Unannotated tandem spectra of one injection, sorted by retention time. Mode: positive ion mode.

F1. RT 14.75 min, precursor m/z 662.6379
ion 644.6055: 13; ion 644.6127: 17; ion 644.6199: 35; ion 644.6306: 52; ion 644.6486: 43; ion 660.5511: 9; ion 662.6299: 43; ion 662.6407: 100.

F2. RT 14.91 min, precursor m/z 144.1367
ion 59.0695: 4; ion 60.0454: 13; ion 60.0520: 13; ion 60.0574: 9; ion 102.0902: 17; ion 144.1338: 35; ion 144.1389: 100.

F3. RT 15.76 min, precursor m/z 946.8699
ion 88.1118: 14; ion 946.8594: 76; ion 946.8768: 100.

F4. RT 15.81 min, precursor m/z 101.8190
ion 58.0683: 30; ion 60.0477: 100; ion 60.0838: 88; ion 74.0978: 52; ion 74.1002: 40; ion 74.1026: 31.

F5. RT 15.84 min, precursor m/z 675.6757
ion 369.3366: 38; ion 369.3420: 69; ion 369.3556: 80; ion 369.3692: 21; ion 675.6758: 100.

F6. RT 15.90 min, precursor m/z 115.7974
ion 72.0816: 6; ion 74.0988: 100.

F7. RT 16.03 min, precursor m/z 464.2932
ion 74.0966: 36; ion 447.1039: 64; ion 447.1188: 100; ion 447.1248: 64; ion 464.2949: 47.

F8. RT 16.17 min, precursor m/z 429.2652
ion 59.0619: 16; ion 59.0695: 16; ion 371.2247: 11; ion 429.2597: 61; ion 429.2656: 100.

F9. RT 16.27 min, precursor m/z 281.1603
ion 149.0207: 41; ion 149.0259: 41; ion 150.0210: 25; ion 150.0245: 50; ion 150.0280: 50; ion 150.0331: 33; ion 151.0247: 50; ion 151.0299: 83; ion 205.0854: 25; ion 206.0902: 25; ion 207.0853: 25; ion 207.0914: 67; ion 281.1609: 100.

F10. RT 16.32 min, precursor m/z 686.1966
ion 626.1155: 8; ion 686.1927: 100; ion 686.2037: 84.

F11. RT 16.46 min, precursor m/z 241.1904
ion 122.9731: 21; ion 139.9964: 38; ion 139.9998: 29; ion 163.9986: 21; ion 180.9779: 25; ion 181.0235: 100; ion 181.0292: 79; ion 181.9752: 21; ion 182.9868: 33; ion 182.9925: 25; ion 241.1906: 42.

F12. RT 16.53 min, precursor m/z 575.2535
ion 493.2480: 58; ion 575.2453: 100; ion 575.2554: 100.

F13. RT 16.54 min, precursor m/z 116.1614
ion 72.0841: 6; ion 74.0989: 100.

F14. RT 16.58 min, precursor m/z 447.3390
ion 149.0256: 37; ion 447.3332: 69; ion 447.3421: 100.

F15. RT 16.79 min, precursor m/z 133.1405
ion 55.0288: 4; ion 59.0631: 4; ion 86.0970: 15; ion 87.0910: 4; ion 87.0962: 12; ion 88.0190: 7; ion 116.1392: 7; ion 133.1398: 100.

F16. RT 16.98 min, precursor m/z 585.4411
ion 59.0664: 19; ion 585.4355: 51; ion 585.4423: 100.

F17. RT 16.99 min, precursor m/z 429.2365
ion 59.0619: 15; ion 429.2328: 100; ion 429.2387: 92.

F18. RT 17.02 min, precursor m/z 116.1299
ion 72.0831: 5; ion 74.0991: 100.

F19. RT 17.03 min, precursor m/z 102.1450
ion 58.0672: 23; ion 60.0476: 100; ion 60.0827: 91; ion 72.0830: 12; ion 74.0990: 47.

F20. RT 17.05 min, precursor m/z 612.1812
ion 357.0677: 11; ion 577.5142: 11; ion 612.1768: 100; ion 612.1838: 70.

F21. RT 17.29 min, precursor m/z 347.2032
ion 287.0913: 10; ion 289.0673: 10; ion 302.9662: 10; ion 347.2052: 100.

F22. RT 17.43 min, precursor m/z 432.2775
ion 154.1171: 38; ion 301.1409: 18; ion 415.2416: 18; ion 415.2503: 24; ion 415.2589: 18; ion 432.2757: 100.

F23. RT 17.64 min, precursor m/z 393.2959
ion 59.0619: 22; ion 149.0208: 34; ion 150.0228: 34; ion 151.0248: 22; ion 168.0326: 22; ion 280.1623: 22; ion 281.1588: 22; ion 393.2940: 100.

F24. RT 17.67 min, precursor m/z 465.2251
ion 186.9896: 51; ion 301.1440: 84; ion 383.2215: 33; ion 405.2212: 100; ion 405.2326: 51; ion 407.2260: 51; ion 448.1027: 51; ion 448.1326: 51; ion 465.2213: 100.

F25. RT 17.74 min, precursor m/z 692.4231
ion 301.1487: 23; ion 413.2438: 13; ion 413.2639: 23; ion 413.2697: 32; ion 414.2640: 28; ion 414.2727: 41; ion 414.2842: 28; ion 692.4167: 100; ion 692.4316: 50.

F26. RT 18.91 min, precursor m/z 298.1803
ion 59.0588: 12; ion 164.1471: 24; ion 248.2412: 38; ion 248.2501: 50; ion 256.9536: 38; ion 256.9604: 38; ion 256.9649: 100; ion 266.2518: 38; ion 266.2610: 62.

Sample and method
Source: Homo sapiens
Preparation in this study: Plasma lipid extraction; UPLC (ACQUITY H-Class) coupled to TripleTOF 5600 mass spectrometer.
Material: plasma
Clinical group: healthy control
Study: Comparable plasma lipid changes in patients with high-grade cervical intraepithelial neoplasia and patients with cervical cancer
